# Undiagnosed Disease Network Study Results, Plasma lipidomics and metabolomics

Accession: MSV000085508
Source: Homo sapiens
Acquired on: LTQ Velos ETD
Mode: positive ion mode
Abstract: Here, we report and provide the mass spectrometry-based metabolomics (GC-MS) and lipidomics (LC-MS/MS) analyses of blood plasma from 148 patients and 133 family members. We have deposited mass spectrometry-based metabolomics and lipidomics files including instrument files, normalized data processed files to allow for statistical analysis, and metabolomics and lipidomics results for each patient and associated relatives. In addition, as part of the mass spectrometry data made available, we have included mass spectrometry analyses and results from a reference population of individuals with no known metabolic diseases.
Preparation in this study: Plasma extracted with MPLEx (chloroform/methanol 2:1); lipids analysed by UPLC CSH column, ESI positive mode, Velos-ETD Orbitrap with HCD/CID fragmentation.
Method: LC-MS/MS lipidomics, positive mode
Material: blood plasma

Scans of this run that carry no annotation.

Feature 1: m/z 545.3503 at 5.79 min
123.069/0.067 272.289/0.107 273.316/0.115 299.185/0.069 311.125/0.072 371.247/0.106 415.269/0.103 471.258/0.076 485.251/0.104 501.248/0.100 509.516/0.105 510.434/0.150 526.355/0.074 527.338/0.578 528.283/0.323 536.224/0.078 537.031/0.061 545.347/1.000

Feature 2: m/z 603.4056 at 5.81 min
133.069/0.048 177.086/0.079 221.137/0.042 265.174/0.046 277.223/0.177 279.144/0.046 299.199/0.047 309.201/0.055 321.247/0.210 491.294/0.345 515.355/0.136 545.377/1.000 559.429/0.130 585.398/0.062

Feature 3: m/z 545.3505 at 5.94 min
184.153/0.089 197.165/0.087 229.157/0.112 325.239/0.087 341.279/0.101 357.205/0.083 399.105/0.087 403.344/0.081 415.335/0.169 456.322/0.078 457.265/0.122 485.179/0.133 487.332/0.155 509.690/0.113 510.371/0.102 526.455/0.340 527.436/1.000 528.405/0.425

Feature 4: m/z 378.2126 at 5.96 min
97.132/0.387 99.050/0.513 101.101/0.285 111.093/0.228 113.148/0.307 115.119/0.398 123.035/0.301 141.077/0.195 142.020/0.093 157.023/0.338 183.150/0.088 231.205/0.104 248.247/0.220 318.159/0.111 342.223/0.126 343.296/0.177 360.284/1.000 361.234/0.539

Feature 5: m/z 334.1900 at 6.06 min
97.134/0.240 99.034/0.135 109.134/0.157 110.871/0.131 115.135/0.232 123.139/0.157 131.072/0.124 141.116/0.099 149.159/0.187 157.001/0.235 167.205/0.133 169.030/0.208 171.183/0.305 215.125/0.147 274.248/0.136 299.370/0.235 316.251/0.658 317.169/1.000

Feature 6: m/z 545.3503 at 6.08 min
170.016/0.118 187.086/0.136 242.976/0.137 263.981/0.195 316.358/0.186 338.849/0.131 431.166/0.132 465.382/0.211 466.340/0.135 480.291/0.118 487.394/0.138 501.544/0.204 502.929/0.168 509.201/0.300 510.301/0.170 526.726/0.291 527.488/1.000 528.467/0.340

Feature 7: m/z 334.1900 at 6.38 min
97.070/0.221 99.035/0.162 101.086/0.226 109.082/0.121 111.020/0.113 113.074/0.188 115.065/0.256 131.136/0.115 149.105/0.164 156.993/0.282 167.088/0.099 169.129/0.201 171.165/0.278 215.156/0.117 298.311/0.117 299.116/0.106 316.222/0.777 317.205/1.000

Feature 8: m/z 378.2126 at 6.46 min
97.065/0.262 99.060/0.340 109.133/0.103 111.087/0.206 113.032/0.243 123.065/0.155 139.162/0.088 141.171/0.246 155.201/0.078 157.130/0.306 171.145/0.091 230.974/0.070 248.248/0.282 318.223/0.161 343.261/0.138 359.308/0.118 360.267/1.000 361.218/0.530

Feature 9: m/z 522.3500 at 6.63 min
184.074/1.000 185.077/0.372 186.078/0.275

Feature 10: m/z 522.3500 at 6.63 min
184.089/0.786 185.050/0.307 186.066/0.198 503.471/0.187 504.408/1.000

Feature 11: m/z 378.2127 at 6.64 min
97.075/0.216 99.134/0.349 101.045/0.201 111.092/0.122 113.059/0.295 115.076/0.203 123.089/0.191 141.093/0.130 155.075/0.131 157.051/0.262 231.132/0.104 248.095/0.170 318.179/0.134 342.386/0.131 343.246/0.144 359.312/0.149 360.340/1.000 361.310/0.607

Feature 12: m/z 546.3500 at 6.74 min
104.107/0.466 105.110/0.121 184.074/1.000 185.077/0.316 186.078/0.173 527.333/0.074 528.336/0.110 546.346/0.422

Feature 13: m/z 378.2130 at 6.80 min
95.100/0.118 99.059/0.434 101.127/0.159 111.072/0.112 113.109/0.238 115.137/0.330 123.033/0.296 141.074/0.253 157.200/0.251 159.207/0.112 171.166/0.092 231.144/0.109 248.238/0.201 318.311/0.114 343.194/0.159 359.333/0.174 360.310/1.000 361.271/0.549

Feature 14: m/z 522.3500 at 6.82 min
184.081/0.313 185.053/0.102 503.439/1.000 504.382/0.706

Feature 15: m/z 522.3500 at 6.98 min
184.087/0.192 185.073/0.081 186.107/0.051 503.470/0.212 504.406/1.000

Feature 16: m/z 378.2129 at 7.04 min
97.134/0.154 99.064/0.365 101.136/0.124 109.142/0.107 111.088/0.170 113.105/0.178 123.152/0.173 141.075/0.163 157.101/0.281 171.217/0.096 248.252/0.280 290.269/0.121 318.260/0.169 342.327/0.095 343.257/0.097 359.380/0.282 360.340/1.000 361.216/0.561

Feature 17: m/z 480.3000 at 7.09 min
337.318/0.093 338.326/0.242 339.315/0.262 460.398/0.068 461.354/0.605 462.292/1.000

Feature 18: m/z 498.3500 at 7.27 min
104.107/0.045 184.074/1.000 185.077/0.403 186.078/0.306 480.336/0.047 498.347/0.092

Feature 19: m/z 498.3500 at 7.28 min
184.069/1.000 185.061/0.375 186.053/0.172 478.520/0.055 479.350/0.785 480.352/0.912

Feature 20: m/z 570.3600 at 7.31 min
104.107/0.488 184.074/1.000 510.268/0.050 511.271/0.050 552.346/0.092 570.357/0.167

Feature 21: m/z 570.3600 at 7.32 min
184.038/0.161 510.295/0.073 552.349/1.000 553.404/0.119

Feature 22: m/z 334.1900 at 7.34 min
99.055/0.141 101.087/0.335 109.138/0.131 111.125/0.115 123.100/0.276 131.088/0.095 141.183/0.170 157.088/0.171 167.118/0.175 169.135/0.163 215.235/0.458 257.063/0.107 271.154/0.096 274.313/0.096 299.249/0.211 316.213/0.930 317.179/1.000 317.848/0.174

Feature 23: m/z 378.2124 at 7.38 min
97.071/0.229 99.085/0.468 111.133/0.263 115.144/0.196 123.037/0.223 141.152/0.172 157.092/0.425 159.161/0.109 195.177/0.204 248.251/0.308 289.281/0.102 318.282/0.292 332.385/0.119 342.271/0.129 343.241/0.115 359.399/0.290 360.330/1.000 361.276/0.602

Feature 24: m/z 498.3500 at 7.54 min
104.107/0.395 105.110/0.119 184.074/1.000 185.077/0.341 186.078/0.212 480.335/0.056 498.347/0.097

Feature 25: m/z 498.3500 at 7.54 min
104.121/0.065 184.084/0.244 185.069/0.081 479.375/1.000 480.324/0.271

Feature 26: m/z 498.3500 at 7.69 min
104.107/0.429 105.110/0.151 184.074/1.000 185.077/0.371 186.078/0.247 480.335/0.107 498.346/0.258

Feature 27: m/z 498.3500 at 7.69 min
104.132/0.090 184.094/0.321 185.079/0.124 186.104/0.049 478.387/0.050 479.447/0.852 480.416/1.000

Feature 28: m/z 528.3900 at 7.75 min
104.107/0.426 184.074/1.000 510.383/0.131 528.394/0.492

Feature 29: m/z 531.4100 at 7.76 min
104.107/0.436 105.110/0.128 184.074/1.000 185.077/0.355 186.078/0.229 513.395/0.110 531.405/0.191

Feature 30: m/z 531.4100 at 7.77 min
184.066/0.348 185.069/0.110 186.145/0.049 511.724/0.086 512.416/1.000 513.404/0.956 531.413/0.121

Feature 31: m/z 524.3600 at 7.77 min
184.060/0.271 185.067/0.089 505.440/1.000 506.382/0.612

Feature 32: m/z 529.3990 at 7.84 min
184.086/0.267 185.060/0.047 511.486/0.365 512.428/1.000

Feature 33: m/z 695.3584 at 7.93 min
437.254/0.051 451.319/0.050 507.305/0.074 579.200/0.061 607.437/0.050 635.401/0.072 637.441/0.076 656.718/0.097 658.545/0.057 677.477/0.098 678.508/0.100 686.668/1.000

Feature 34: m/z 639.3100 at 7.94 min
393.087/0.057 394.090/0.088 395.092/0.068 526.184/0.173 527.187/0.309 582.247/0.293 583.250/1.000 639.312/0.159

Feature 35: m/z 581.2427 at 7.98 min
525.314/1.000 526.101/0.360

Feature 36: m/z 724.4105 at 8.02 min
184.089/0.254 395.185/0.229 448.395/0.210 465.335/0.258 581.318/0.299 635.406/0.207 638.390/0.398 663.428/0.491 664.464/0.333 665.394/0.292 666.351/0.240 675.559/0.204 678.584/0.210 689.489/0.232 690.622/0.267 706.325/1.000 707.577/0.734 715.802/0.452

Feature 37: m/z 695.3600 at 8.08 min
277.291/0.239 307.156/0.303 393.156/0.220 479.325/0.188 481.401/0.199 505.493/0.198 553.335/0.223 565.361/0.314 579.282/0.213 581.456/0.311 607.368/0.670 621.434/0.320 635.483/0.251 659.324/0.270 660.183/0.196 677.542/0.909 678.481/0.496 686.870/1.000

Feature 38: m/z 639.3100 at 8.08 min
337.024/0.042 338.028/0.043 393.087/0.056 394.090/0.092 395.093/0.091 471.124/0.042 526.185/0.150 527.187/0.352 582.247/0.203 583.250/1.000 639.313/0.120

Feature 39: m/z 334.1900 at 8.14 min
97.065/1.000 99.044/0.685 101.060/0.669 109.065/0.346 111.081/0.274 113.060/0.437 115.075/0.639 123.080/0.296 125.059/0.224 131.070/0.289 141.091/0.240 157.086/0.302 169.086/0.388 215.128/0.929 215.165/0.183 221.974/0.172 296.956/0.193

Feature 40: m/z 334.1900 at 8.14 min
97.131/0.285 99.081/0.123 113.113/0.178 115.126/0.188 123.105/0.160 141.177/0.128 149.152/0.163 157.078/0.174 167.157/0.118 169.188/0.262 171.112/0.243 204.132/0.110 215.158/0.315 257.231/0.097 271.311/0.102 299.180/0.283 316.255/0.847 317.190/1.000

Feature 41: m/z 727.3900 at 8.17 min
369.184/0.091 613.270/0.378 669.333/1.000 727.386/0.370

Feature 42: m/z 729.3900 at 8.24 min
114.126/0.045 179.133/0.043 184.072/0.043 212.085/0.042 297.275/0.047 354.197/0.043 370.189/0.111 379.783/0.048 538.572/0.062 614.273/0.200 615.279/0.403 670.335/0.476 671.340/1.000 729.392/0.345

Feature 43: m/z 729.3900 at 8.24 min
669.456/0.052 670.400/0.525 671.408/1.000

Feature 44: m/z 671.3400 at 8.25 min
181.026/0.336 182.030/0.075 245.094/0.096 283.110/0.130 284.114/0.101 313.121/0.300 314.124/0.287 315.127/0.095 369.183/0.703 370.187/1.000 371.189/0.373 557.209/0.138 558.211/0.546 559.213/0.387 613.269/0.103 614.274/0.851 615.277/0.715 671.340/0.353

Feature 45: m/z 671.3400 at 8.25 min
369.261/0.041 370.251/0.054 558.313/0.055 613.813/0.250 614.479/1.000 615.267/0.300

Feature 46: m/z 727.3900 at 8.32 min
369.181/0.074 613.270/0.253 669.332/1.000 727.386/0.427

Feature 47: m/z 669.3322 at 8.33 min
181.026/0.217 245.094/0.077 283.110/0.134 313.121/0.330 369.183/1.000 501.146/0.042 557.208/0.526 613.271/0.795 669.333/0.321

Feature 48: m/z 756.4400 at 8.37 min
669.427/1.000 697.477/0.042 738.477/0.059 747.364/0.098

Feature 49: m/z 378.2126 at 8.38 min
95.118/0.081 97.070/0.152 99.017/0.316 101.137/0.137 109.134/0.081 111.081/0.102 115.016/0.222 123.135/0.113 141.186/0.099 157.065/0.203 195.211/0.099 248.164/0.171 318.228/0.126 319.222/1.000 343.242/0.094 359.370/0.143 360.309/0.508 361.294/0.433

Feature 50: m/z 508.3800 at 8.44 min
104.114/1.000 184.088/0.110 431.401/0.060 447.465/0.049 448.353/0.068 449.403/0.086 489.405/0.148 490.392/0.341 491.366/0.120

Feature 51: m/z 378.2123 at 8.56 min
97.028/0.110 99.037/0.147 101.047/0.050 111.083/0.044 113.107/0.079 115.072/0.108 123.072/0.069 141.127/0.062 157.029/0.117 195.212/0.063 248.130/0.084 318.067/0.113 319.189/1.000 320.349/0.075 343.290/0.058 359.294/0.075 360.315/0.273 361.131/0.258

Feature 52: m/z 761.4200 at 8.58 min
701.492/0.089 702.514/0.735 703.469/1.000 743.564/0.071

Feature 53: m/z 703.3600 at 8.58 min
189.032/0.278 190.035/0.083 241.063/0.307 242.066/0.152 245.094/0.536 246.098/0.272 247.100/0.042 401.210/0.705 402.213/1.000 403.216/0.233

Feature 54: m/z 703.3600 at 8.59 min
401.365/0.834 402.228/1.000 403.156/0.176 646.374/0.078

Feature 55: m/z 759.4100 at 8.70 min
184.074/0.122 241.062/0.063 245.093/0.091 371.197/0.067 401.209/1.000 701.359/0.509

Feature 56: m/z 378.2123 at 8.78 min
95.107/0.158 97.131/0.288 99.026/0.511 101.072/0.170 111.134/0.115 113.014/0.317 115.094/0.292 123.083/0.227 141.007/0.131 156.989/0.351 195.188/0.127 248.154/0.241 317.679/0.111 319.311/0.161 332.257/0.133 359.204/0.218 360.286/1.000 361.257/0.848

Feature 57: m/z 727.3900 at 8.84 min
295.204/0.268 367.337/0.248 425.319/0.297 467.292/0.256 481.376/0.319 483.206/0.309 523.369/0.268 539.422/0.356 581.438/0.328 597.429/0.632 639.599/0.347 653.511/0.247 667.510/0.561 669.487/1.000 692.580/0.217 708.680/0.379 709.615/0.830 710.591/0.292

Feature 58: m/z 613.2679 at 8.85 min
181.027/0.085 189.032/0.063 227.048/0.067 245.094/0.094 283.110/0.130 313.121/1.000 314.124/0.071 369.183/0.243 501.145/0.078 557.208/0.641 558.210/0.081 613.271/0.231

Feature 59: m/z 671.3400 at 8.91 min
181.026/0.269 182.030/0.061 245.094/0.083 283.110/0.099 284.114/0.082 313.120/0.264 314.124/0.247 315.126/0.102 369.183/0.656 370.187/0.899 371.189/0.439 557.207/0.135 558.210/0.519 559.213/0.439 613.269/0.097 614.273/0.834 615.276/1.000 671.334/0.514

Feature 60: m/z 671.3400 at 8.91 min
369.233/0.045 370.213/0.059 558.267/0.050 613.643/0.186 614.430/1.000 615.295/0.681

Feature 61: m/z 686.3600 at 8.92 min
651.498/0.087 667.829/0.043 668.604/0.109 669.580/1.000

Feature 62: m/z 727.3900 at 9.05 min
253.172/0.153 367.243/0.187 381.292/0.143 481.369/0.158 539.341/0.162 595.483/0.146 597.415/0.360 629.466/0.154 639.453/0.207 653.401/0.163 667.352/0.387 668.796/0.148 669.431/1.000 683.254/0.158 691.514/0.156 692.565/0.135 709.601/0.444 710.606/0.144

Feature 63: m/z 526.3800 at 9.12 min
184.087/0.231 185.079/0.066 507.418/1.000 508.369/0.393

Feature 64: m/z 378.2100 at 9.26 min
94.990/0.181 99.074/0.539 101.093/0.305 109.036/0.148 111.129/0.265 113.004/0.402 115.067/0.381 123.068/0.297 141.148/0.191 157.110/0.601 171.094/0.137 195.033/0.175 248.208/0.490 318.128/0.177 343.244/0.281 359.293/0.369 360.243/1.000 361.152/0.978

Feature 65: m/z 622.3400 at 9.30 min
184.070/0.138 481.465/0.092 492.385/0.065 503.363/0.149 506.362/0.102 521.410/0.061 546.587/0.069 559.483/0.069 561.527/0.096 562.359/1.000 563.341/0.216 577.732/0.079 587.445/0.152 603.483/0.225 604.483/0.670 605.395/0.455 613.146/0.281 613.957/0.131

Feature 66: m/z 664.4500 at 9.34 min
184.041/1.000

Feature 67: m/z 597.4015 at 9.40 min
123.042/0.179 137.058/0.075 181.084/0.105 195.099/0.204 209.079/0.062 219.175/1.000 221.113/0.048 223.095/0.068 237.110/0.087 251.130/0.050 253.105/0.060 267.119/0.057 281.137/0.048 295.152/0.070 316.201/0.048 318.215/0.087 565.385/0.101 579.437/0.118

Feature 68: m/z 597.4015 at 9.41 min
219.134/1.000 353.123/0.060 367.166/0.041 467.256/0.086 524.300/0.047 537.234/0.081 539.277/0.056 561.401/0.040 565.499/0.053 578.665/0.105 579.495/0.489 580.365/0.237

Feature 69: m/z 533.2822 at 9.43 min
403.303/0.103 417.339/0.076 445.336/0.101 473.359/0.159 475.327/0.072 497.505/0.290 501.319/0.076 514.502/0.115 515.465/1.000 516.312/0.134 524.837/0.253

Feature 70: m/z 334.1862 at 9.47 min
99.093/0.161 109.109/0.106 111.141/0.093 113.019/0.203 115.126/0.130 125.093/0.085 141.178/0.100 149.123/0.073 157.079/0.141 169.069/0.196 171.127/0.213 204.247/0.083 215.129/0.266 257.110/0.106 274.184/0.104 299.147/0.318 316.293/0.737 317.183/1.000

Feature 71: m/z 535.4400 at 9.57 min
143.037/0.040 279.214/0.043 357.341/0.042 375.451/0.078 377.273/0.054 391.323/0.079 457.414/0.087 467.397/0.173 475.212/0.047 485.406/0.232 499.440/0.240 503.413/0.164 517.438/1.000

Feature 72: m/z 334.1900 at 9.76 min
97.065/0.332 99.073/0.176 101.080/0.281 109.149/0.227 111.080/0.178 113.027/0.291 114.994/0.295 125.080/0.118 149.087/0.202 157.131/0.185 167.161/0.161 169.112/0.266 171.098/0.255 215.191/0.257 274.227/0.141 298.952/0.294 316.278/0.817 317.171/1.000

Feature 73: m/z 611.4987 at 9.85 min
283.166/0.250 295.175/0.185 311.260/0.266 354.999/0.263 356.107/0.220 365.164/0.305 367.142/0.226 423.285/0.196 437.219/0.202 473.311/0.354 481.233/0.609 523.434/0.295 537.281/0.227 551.175/0.507 553.229/0.542 579.508/0.205 593.405/1.000 594.390/0.338

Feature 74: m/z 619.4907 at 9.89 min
339.289/1.000
